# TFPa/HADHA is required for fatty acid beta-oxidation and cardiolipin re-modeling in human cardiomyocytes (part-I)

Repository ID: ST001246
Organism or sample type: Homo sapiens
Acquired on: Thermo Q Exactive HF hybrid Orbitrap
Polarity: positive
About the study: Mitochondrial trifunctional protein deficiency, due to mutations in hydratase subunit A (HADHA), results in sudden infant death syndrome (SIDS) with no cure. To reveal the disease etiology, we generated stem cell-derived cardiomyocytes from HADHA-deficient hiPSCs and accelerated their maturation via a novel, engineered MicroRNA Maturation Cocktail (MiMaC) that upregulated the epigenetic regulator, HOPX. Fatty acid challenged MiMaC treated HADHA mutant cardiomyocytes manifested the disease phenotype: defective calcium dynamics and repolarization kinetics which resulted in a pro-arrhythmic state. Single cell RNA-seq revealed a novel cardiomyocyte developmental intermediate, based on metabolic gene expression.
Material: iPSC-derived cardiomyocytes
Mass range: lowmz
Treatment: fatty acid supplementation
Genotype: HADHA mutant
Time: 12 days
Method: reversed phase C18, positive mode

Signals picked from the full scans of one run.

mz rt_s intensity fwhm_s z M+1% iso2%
690.6059 389 4.4e5 3 1 52 23
338.2326 389 3.8e5 7 - - -
214.0735 389 3.6e5 4 - - -
323.1966 389 3.1e5 6 - - -
317.1148 389 2.8e5 5 - - -
350.2541 389 2.5e5 18 - - -
826.5692 389 2.2e5 4 1 54 -
783.6089 389 2.1e6 5 1 25 3
726.5410 389 1.3e6 4 1 38 11
236.1675 389 1.0e6 26 1 14 -
804.5872 389 9.9e5 4 1 51 -
892.6788 389 7.5e5 6 - - -
712.5875 389 5.8e5 3 1 52 -
300.1444 389 5.8e5 26 - - -
851.6729 389 4.7e5 6 - - -
187.0575 389 4.4e5 18 - - -
774.5391 389 4.4e5 4 1 52 -
717.5426 389 3.7e5 3 1 54 -
689.5827 389 3.5e5 3 - - -
279.1411 389 2.6e5 8 - - -
683.5011 389 2.6e5 3 1 45 -
738.6031 389 2.5e5 4 1 49 -
676.5298 389 2.3e5 3 1 48 -
994.7162 389 4.5e5 3 1 67 -
782.5687 389 2.4e5 6 1 60 -
752.5564 390 2.0e6 4 1 48 -
214.0800 390 9.5e5 20 - - -
568.5663 390 3.3e5 3 - - -
801.6548 390 1.0e6 8 - - -
893.6820 390 4.5e5 8 1 30 -
877.6863 390 3.1e5 4 - - -
130.1644 390 2.2e5 11 - - -
800.6514 392 1.5e6 9 - - -
825.6563 392 7.0e5 6 - - -
876.6832 392 5.0e5 3 - - -
828.6910 392 3.4e5 4 1 55 -
821.5846 392 3.2e5 3 - - -
802.6600 392 2.8e5 5 - - -
182.6405 392 2.3e5 5 - - -
815.7793 392 4.3e5 4 - - -
762.6358 392 2.5e5 2 - - -
304.2085 393 4.1e5 2 - - -
141.0004 393 3.2e6 23 - - -
184.0733 394 2.2e6 5 - - -
768.5904 394 9.3e5 4 1 58 -
972.7344 394 5.1e5 4 1 47 -
806.6060 394 2.8e6 3 1 54 14
756.5896 394 2.7e6 9 1 47 14
203.4235 394 2.5e6 5 2 14 -
203.6680 394 2.1e6 5 - - -
196.9135 394 1.4e6 3 2 12 -
706.5746 394 1.4e6 3 1 34 -
203.6742 394 1.3e6 5 - - -
196.9194 394 9.7e5 3 - - -
197.1644 394 6.9e5 3 - - -
824.6138 394 6.8e5 3 - - -
171.1491 394 6.7e5 280 - - -
820.5823 394 6.3e5 7 - - -
124.9998 394 4.5e5 5 - - -
753.5594 394 4.5e5 3 - - -
836.1675 394 4.2e5 4 - - -
838.6740 394 3.5e5 5 - - -
851.6390 396 3.7e5 3 1 60 -
686.5717 396 2.9e5 3 - - -
820.1024 396 2.8e5 4 - - -
636.5559 396 1.6e6 5 1 53 -
618.5453 396 7.6e5 6 - - -
825.6188 396 4.5e5 4 1 50 -
822.6570 396 3.0e5 4 2 153 -
214.1001 397 6.6e5 10 - - -
838.6294 397 1.8e6 4 1 64 22
812.6140 397 1.1e6 3 - - -
361.2734 397 5.1e5 7 1 29 -
824.6525 398 1.8e6 5 1 55 -
839.7001 398 1.2e6 6 1 68 20
826.6668 398 1.1e6 7 1 57 13
641.5112 398 7.6e5 3 1 48 -
861.6818 398 2.6e5 4 - - -
667.5271 398 2.7e6 5 - - -
644.5611 398 1.1e6 5 1 42 -
669.5338 398 3.1e5 2 - - -
214.1087 398 2.3e5 3 - - -
649.5166 399 7.2e5 5 1 43 -
778.5721 399 5.1e5 7 - - -
623.5012 399 3.5e5 3 1 19 -
709.5172 399 2.5e5 4 - - -
139.1230 399 4.1e5 37 - - -
872.6375 399 3.1e5 8 1 66 -
131.1623 399 2.3e6 12 - - -
214.1017 399 8.1e5 10 - - -
475.4144 400 3.2e6 5 1 30 -
576.5356 400 3.0e6 4 1 43 10
632.5976 400 1.3e6 5 1 35 -
419.3516 400 1.1e6 5 1 32 -
531.4768 400 9.8e5 4 1 38 -
553.4591 400 9.7e5 4 1 46 -
569.4332 400 7.3e5 4 1 38 -
575.5148 400 7.0e5 5 - - -
864.6452 400 4.7e5 5 1 58 -
137.1232 400 4.7e5 4 - - -
492.4405 400 4.2e5 4 1 35 -
716.6183 400 3.3e5 5 1 47 -
590.5510 400 3.3e5 4 1 21 -
137.1266 400 2.8e5 4 - - -
779.5756 400 2.6e5 5 - - -
693.5428 400 3.0e6 4 1 48 11
618.5819 400 1.1e6 4 1 46 6
846.6234 400 7.5e5 7 - - -
160.0227 400 5.0e5 7 - - -
604.5662 400 4.6e5 5 1 43 -
214.0738 400 4.2e5 3 - - -
414.2694 400 3.7e5 8 - - -
704.6165 400 2.9e5 4 - - -
868.6047 400 2.4e5 7 - - -
435.3217 401 2.6e5 6 1 34 -
788.6175 401 2.6e5 15 - - -
279.1768 401 2.3e5 5 - - -
892.6788 402 4.9e5 5 1 47 -
317.1148 402 2.9e5 8 - - -
413.2661 402 1.2e6 8 - - -
771.6375 402 2.7e5 5 - - -
625.5164 403 3.8e5 4 1 41 -
847.6258 403 3.3e5 7 - - -
279.1449 403 2.2e5 9 - - -
551.5030 403 2.3e6 4 1 36 8
1160.0022 403 2.2e6 3 1 74 38
670.6347 403 6.6e5 4 1 49 -
656.6188 403 6.5e5 4 1 51 -
615.5755 403 5.0e5 3 1 23 -
569.5141 403 3.6e5 4 1 48 -
649.4547 403 3.0e5 4 - - -
642.5987 403 2.9e5 6 1 38 -
437.3456 403 2.6e5 5 - - -
824.6153 403 2.2e5 4 1 84 -
607.4697 403 9.0e5 3 1 40 -
269.2263 403 8.5e5 4 - - -
493.4082 403 3.0e5 7 - - -
603.5355 403 2.9e5 3 - - -
750.5583 403 2.9e5 8 1 51 -
130.1634 403 2.5e5 10 - - -
211.1935 403 2.4e5 6 - - -
659.4833 403 2.3e5 4 - - -
131.1623 404 2.3e6 9 - - -
651.5320 404 6.6e5 3 1 30 -
826.5702 404 2.8e5 4 1 50 -
620.5609 404 2.5e5 4 - - -
1186.0179 405 1.3e6 3 1 82 32
646.5768 405 5.2e5 5 1 52 -
784.6133 405 2.8e5 5 - - -
629.5502 405 3.5e5 5 1 59 -
597.6009 405 2.5e5 4 - - -
826.6681 406 1.4e6 5 1 51 17
683.6372 406 6.4e5 5 - - -
314.2768 406 5.6e5 6 - - -
214.1052 406 3.5e5 11 - - -
663.4536 406 3.4e5 14 1 45 -
226.2166 406 2.2e5 7 - - -
121.0284 407 3.2e5 8 - - -
198.1766 407 2.5e5 4 - - -
690.6042 407 3.1e6 4 1 50 17
313.2735 407 2.8e6 7 - - -
339.2891 407 2.6e6 8 1 28 -
341.3048 407 2.2e6 4 1 23 -
645.5447 407 2.0e6 4 1 44 11
683.5008 407 1.7e6 4 1 46 26
868.6786 407 1.3e6 6 1 50 15
696.6503 407 1.2e6 5 1 44 14
595.5292 407 1.2e6 4 1 46 7
633.4854 407 1.1e6 4 1 35 -
682.6343 407 1.1e6 5 - - -
641.5913 407 1.0e6 5 - - -
165.6398 407 6.9e5 4 - - -
718.6341 407 6.3e5 4 1 46 -
668.6168 407 5.1e5 5 1 41 -
165.6443 407 4.4e5 4 - - -
153.1360 407 4.2e5 4 - - -
361.2735 407 4.2e5 4 - - -
704.6201 407 3.7e5 4 - - -
675.4695 407 3.5e5 4 - - -
166.8786 407 3.4e5 4 - - -
627.5346 407 3.0e5 3 - - -
165.8907 407 2.9e5 4 - - -
758.2213 407 2.7e5 3 1 78 57
748.5841 407 2.5e5 4 - - -
654.6037 407 2.4e5 3 - - -
153.1398 407 2.3e5 3 - - -
689.5874 407 1.6e6 5 - - -
732.6498 407 1.3e6 4 1 64 19
746.6656 407 1.2e6 4 1 60 16
693.5410 407 9.6e5 4 1 54 -
837.6813 407 6.5e5 5 1 74 -
796.5824 407 5.0e5 4 1 57 -
808.6202 407 3.6e5 3 - - -
725.4850 407 2.6e5 4 - - -
790.6875 408 6.5e5 6 - - -
287.2368 408 2.4e5 4 - - -
774.6005 409 2.8e6 6 1 43 14
688.5869 409 2.5e6 4 - - -
552.5712 409 2.1e6 4 1 43 -
195.1573 409 3.0e5 83 - - -
639.6755 409 3.9e5 3 - - -
833.6669 410 3.2e6 5 1 28 -
789.6839 410 1.5e6 5 - - -
792.6702 410 6.9e5 5 1 58 -
714.6032 410 5.7e5 6 1 49 -
371.2404 410 3.0e5 9 - - -
719.5582 410 2.9e5 4 1 49 -
214.1013 410 8.0e5 11 - - -
214.0738 410 4.0e5 8 - - -
576.5712 411 2.1e6 4 1 43 -
603.5341 411 1.9e6 4 1 46 10
659.5011 411 7.3e5 7 1 48 8
722.6659 411 6.6e5 4 1 51 -
694.6346 411 2.7e5 5 1 54 -
159.6399 411 2.4e5 4 - - -
784.6654 412 2.4e6 4 1 51 15
616.5636 412 1.4e6 5 1 46 12
666.6050 412 1.3e6 5 1 53 -
827.7010 412 1.2e6 4 1 50 17
800.6158 412 1.1e6 5 1 46 17
708.6503 412 7.5e5 4 1 46 -
681.6866 412 5.6e5 4 1 44 -
135.0838 412 5.3e5 39 - - -
621.5441 412 4.9e5 4 1 44 -
602.5870 412 3.7e5 3 1 47 -
766.6555 412 3.6e5 3 1 56 -
762.5949 412 2.3e5 3 - - -
804.5874 412 3.1e6 5 1 52 16
826.5695 412 7.0e5 5 1 59 -
808.6190 412 5.4e5 5 1 57 -
894.6937 412 4.9e5 5 1 50 -
230.1401 412 3.8e5 115 - - -
695.7014 412 2.9e5 3 1 23 -
163.1328 413 3.3e6 26 - - -
214.1087 413 2.2e5 7 - - -
156.1131 413 1.5e6 45 - - -
214.0800 413 9.9e5 19 - - -
198.1766 413 3.0e5 3 - - -
801.6854 414 3.1e6 5 1 49 -
823.6669 414 6.1e5 5 1 40 -
800.6529 414 6.1e5 5 - - -
279.1449 414 2.5e5 23 - - -
214.1053 414 3.1e5 6 - - -
142.0039 414 2.4e5 18 - - -
665.6915 415 6.4e5 4 1 50 -
600.5695 415 5.1e5 3 1 36 -
690.6507 415 5.0e5 4 1 43 -
824.6175 415 2.6e5 5 1 71 -
679.7075 415 2.4e5 4 - - -
628.6027 415 1.5e6 4 1 44 12
733.7184 415 8.6e5 4 1 59 16
747.7341 415 3.8e5 4 1 57 -
833.7109 415 2.2e5 4 - - -
602.5871 416 4.3e5 5 1 49 -
620.5975 417 1.5e6 5 1 42 9
130.1621 417 3.8e5 4 - - -
279.1735 417 2.1e5 7 - - -
150.0266 417 2.2e6 21 - - -
131.1623 418 2.5e6 10 - - -
138.0914 418 2.7e5 55 - - -
214.0705 418 2.6e5 6 - - -
642.5795 418 9.4e5 5 1 50 -
785.6252 418 6.0e5 4 1 27 -
707.7022 418 2.2e5 4 1 47 -
436.3418 418 7.8e5 32 - - -
828.5839 419 2.1e5 3 1 81 -
226.9512 419 3.3e5 15 - - -
802.6671 420 9.7e5 5 1 45 14
131.1623 420 2.5e6 8 - - -
776.6526 420 6.5e5 5 1 55 21
413.2661 422 2.2e6 19 - - -
688.5876 422 2.9e5 4 1 57 -
324.2168 422 2.8e6 82 - - -
808.6212 422 3.6e5 5 1 44 -
1158.7847 422 3.5e5 4 1 69 -
694.5453 422 2.1e5 4 - - -
317.1148 423 4.4e5 20 1 19 -
1136.8025 423 3.4e5 4 1 68 26
579.2928 423 2.4e5 16 1 47 -
828.6835 423 3.3e5 6 1 54 -
693.5437 423 2.9e5 4 - - -
325.2204 423 5.6e5 48 - - -
605.5115 423 4.2e5 5 1 44 -
879.7029 423 3.7e5 6 - - -
647.5805 423 2.2e5 4 - - -
878.6996 425 7.3e5 5 - - -
651.5324 425 7.2e5 5 1 55 -
646.5773 425 5.1e5 5 - - -
124.0870 425 3.9e5 69 - - -
734.6657 425 2.7e5 4 1 47 -
389.3050 425 2.6e5 5 1 18 -
211.1935 426 5.2e5 17 - - -
522.4432 426 3.3e5 5 1 46 -
692.6175 426 4.0e5 7 - - -
685.5167 426 3.1e5 5 1 55 -
748.6806 426 2.1e5 5 1 61 -
131.1623 427 2.6e6 10 - - -
732.5902 427 3.8e5 5 - - -
216.9227 427 2.9e5 16 - - -
803.5733 427 2.2e5 7 - - -
214.0705 428 2.8e5 14 - - -
758.6056 429 2.2e6 5 1 45 12
780.5880 429 8.0e5 5 1 53 -
666.6392 429 5.7e5 5 1 48 -
688.6214 429 4.8e5 5 1 53 -
802.5699 429 4.8e5 5 - - -
225.2092 429 4.1e5 17 - - -
414.2695 429 5.8e5 19 - - -
711.5328 429 2.2e5 3 - - -
695.5588 429 2.3e6 4 1 44 12
194.1173 430 3.6e5 167 - - -
634.6137 430 2.7e5 4 1 24 -
437.3455 430 2.5e5 25 - - -
656.5956 430 2.3e5 4 - - -
856.6188 430 2.2e5 4 - - -
214.1053 430 4.0e5 15 - - -
141.0004 431 3.1e6 31 - - -
214.1016 431 9.2e5 20 - - -
130.1613 431 4.9e5 11 - - -
224.2007 431 2.2e5 26 - - -
214.0800 432 1.0e6 24 - - -
844.6789 432 2.7e6 3 1 52 16
863.6978 432 8.9e5 3 1 54 19
159.0110 432 7.4e5 62 - - -
834.6368 432 7.4e5 5 1 60 -
760.5848 432 6.1e5 6 1 40 -
648.5928 432 6.1e5 4 1 39 -
653.5479 432 6.0e5 4 - - -
631.5651 432 4.4e5 4 1 40 -
435.3216 432 2.8e5 28 - - -
922.6588 432 2.4e5 4 - - -
808.6209 432 2.3e5 3 - - -
996.7318 432 2.1e5 4 1 62 -
895.6400 433 6.6e5 6 1 90 51
184.0734 433 2.8e5 4 - - -
132.1382 433 6.7e5 83 - - -
866.6608 433 5.6e5 5 - - -
204.1721 433 2.8e5 4 - - -
838.1834 434 1.2e6 4 1 19 -
818.6629 434 7.4e5 4 1 53 -
203.9213 434 5.5e5 5 - - -
905.6696 434 3.9e5 5 1 48 -
853.6542 434 3.7e5 4 1 41 -
203.9274 434 3.4e5 5 - - -
760.6195 434 2.2e5 6 - - -
867.1629 434 2.8e5 5 2 134 -
654.5678 435 3.6e5 4 1 51 -
361.2734 435 2.6e5 3 - - -
870.6946 436 1.4e6 4 1 50 14
784.6213 436 6.7e5 9 1 55 17
717.6168 436 3.4e5 4 - - -
198.1767 436 2.9e5 3 - - -
648.6289 436 2.4e5 4 - - -
892.6764 436 2.2e5 3 - - -
651.5328 436 4.8e5 5 - - -
646.5772 436 4.1e5 5 1 53 -
718.6357 436 4.0e5 3 1 42 -
748.6814 436 3.1e5 3 1 57 -
716.6177 436 2.7e5 5 - - -
711.5327 436 2.5e5 4 1 54 -
685.5156 437 4.2e5 4 1 43 -
734.6654 437 3.3e5 4 1 54 -
721.5726 437 3.0e5 4 1 51 -
652.5356 437 2.4e5 4 - - -
216.9227 438 3.4e5 4 - - -
214.1018 439 9.7e5 17 - - -
211.1935 439 4.3e5 6 - - -
225.2093 439 3.9e5 6 - - -
577.5164 439 3.0e5 4 1 32 -
214.1053 440 3.8e5 6 - - -
897.6772 440 3.6e5 5 1 43 -
269.2263 441 1.5e6 5 1 17 -
603.5324 441 6.0e5 3 1 36 -
663.4532 441 2.9e5 3 1 59 -
677.4860 441 1.1e6 6 1 45 -
687.5150 441 6.1e5 5 - - -
154.8788 441 3.7e5 5 - - -
680.4836 441 3.1e5 6 - - -
563.5395 441 2.8e5 3 - - -
637.5032 441 2.5e5 4 - - -
419.3153 441 2.4e5 7 - - -
154.8827 441 2.3e5 5 - - -
180.1594 442 5.1e5 219 - - -
684.6501 442 1.7e6 5 1 51 14
670.6343 442 6.7e5 5 1 44 7
810.6373 442 5.8e5 5 1 53 -
656.6204 442 2.9e5 5 - - -
130.1644 442 2.5e5 20 - - -
142.0040 442 2.2e5 9 - - -
313.2735 443 2.5e6 4 1 25 -
341.3049 443 2.3e6 5 1 28 -
698.6659 443 1.8e6 6 1 41 -
153.6399 443 5.0e5 4 - - -
125.1074 443 4.0e5 51 - - -
679.4832 443 3.9e5 5 - - -
144.8808 443 3.5e5 4 - - -
153.6439 443 3.2e5 4 - - -
214.1087 443 2.2e5 12 - - -
597.5450 443 2.5e6 4 1 40 7
635.5010 443 1.7e6 5 1 38 -
